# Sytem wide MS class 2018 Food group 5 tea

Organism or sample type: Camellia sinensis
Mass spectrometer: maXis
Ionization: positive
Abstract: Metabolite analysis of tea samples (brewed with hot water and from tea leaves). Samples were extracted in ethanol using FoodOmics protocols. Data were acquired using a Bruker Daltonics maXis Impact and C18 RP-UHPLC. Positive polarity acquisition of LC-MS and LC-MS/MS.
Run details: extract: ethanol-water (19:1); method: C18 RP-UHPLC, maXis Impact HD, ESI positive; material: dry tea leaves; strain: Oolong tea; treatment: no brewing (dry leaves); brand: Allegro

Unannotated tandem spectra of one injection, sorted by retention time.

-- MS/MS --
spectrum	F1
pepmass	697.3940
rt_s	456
# mz	relative abundance
697.393	100.0
695.403	10.2
638.382	7.1
637.406	6.0
637.370	4.8
577.355	4.5

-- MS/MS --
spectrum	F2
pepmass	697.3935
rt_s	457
# mz	relative abundance
697.394	100.0
695.411	17.1
635.393	6.6
637.371	4.9

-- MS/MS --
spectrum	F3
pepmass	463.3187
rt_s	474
# mz	relative abundance
463.319	100.0
461.297	6.9

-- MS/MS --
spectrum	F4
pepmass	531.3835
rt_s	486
# mz	relative abundance
531.387	100.0
529.350	19.6
529.304	5.1

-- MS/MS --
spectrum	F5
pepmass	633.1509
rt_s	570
# mz	relative abundance
633.149	100.0

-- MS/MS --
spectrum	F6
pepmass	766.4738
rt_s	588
# mz	relative abundance
195.003	100.0
184.075	27.6
591.493	11.5
571.462	7.8
186.077	7.6
185.074	6.9
766.465	6.4
198.973	6.3
592.505	6.0
593.452	6.0
594.459	6.0

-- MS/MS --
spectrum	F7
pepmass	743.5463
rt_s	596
# mz	relative abundance
601.517	100.0
602.522	33.4
603.526	13.8
306.279	11.0
740.508	10.1
195.003	9.8
599.504	9.5
577.508	9.2
741.464	8.1
741.574	6.4
337.268	6.4
164.007	6.1
135.117	5.9
600.491	5.4
307.280	4.5

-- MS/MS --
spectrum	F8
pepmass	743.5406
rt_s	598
# mz	relative abundance
601.521	100.0
741.485	31.4
602.520	30.9
306.279	16.5
741.999	16.1
603.537	14.1
577.514	11.0
599.491	10.0
571.474	9.9
741.578	8.0
164.007	7.2
308.293	6.9
195.000	6.8
740.515	6.6
337.275	6.0
265.252	5.9
263.242	5.8
307.277	5.7
135.115	5.6
247.240	5.4
576.499	5.0
600.496	4.7

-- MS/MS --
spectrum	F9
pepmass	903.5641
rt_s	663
# mz	relative abundance
903.565	100.0
625.267	93.4
565.245	36.5
626.270	35.3
538.259	34.3
537.250	20.8
885.560	16.6
607.256	16.4
566.246	13.6
886.556	13.6
624.257	12.0
503.245	12.0
581.275	10.7
608.260	9.6
539.259	9.4
521.257	8.2
901.597	7.6
627.274	6.9
606.249	6.5
504.244	4.5
887.558	4.5
582.273	3.1
522.259	3.0
799.550	2.8
567.246	2.5
800.562	2.4
583.279	2.2
295.895	1.9

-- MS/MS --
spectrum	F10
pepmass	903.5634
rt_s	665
# mz	relative abundance
903.564	100.0
625.266	92.3
626.269	41.1
538.257	38.2
565.245	34.2
885.552	27.1
537.249	20.6
607.257	18.8
886.555	18.0
581.277	13.6
566.249	13.5
503.244	13.0
624.257	12.9
627.270	11.7
539.262	10.4
521.254	8.9
608.258	7.4
887.566	5.2
799.560	5.0
504.247	4.9
582.284	3.7
606.256	3.4
522.262	3.3
540.257	2.9
567.250	2.8
609.258	2.6
494.263	2.3
505.252	2.0

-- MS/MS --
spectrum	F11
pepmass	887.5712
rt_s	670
# mz	relative abundance
591.261	100.0
609.270	54.5
592.264	53.2
887.568	29.2
610.273	21.8
608.266	14.4
549.250	12.1
593.267	10.3
870.560	9.8
531.240	8.9
869.556	8.6
559.234	8.6
532.247	6.0
560.233	5.8
550.251	5.5
611.275	5.2
548.241	4.7
885.556	2.2
594.272	2.1
503.245	1.8

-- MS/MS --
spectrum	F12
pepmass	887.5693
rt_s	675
# mz	relative abundance
591.260	100.0
609.272	51.4
592.264	40.8
887.569	29.5
608.264	18.7
610.275	18.1
531.239	10.6
869.562	10.1
559.234	9.3
549.249	8.8
593.266	8.5
870.561	7.3
548.241	4.2
611.280	3.8
550.259	3.8
871.560	2.7
532.246	2.7
560.241	2.5
590.250	2.1
536.246	2.0
515.243	1.9
503.239	1.8
575.263	1.3
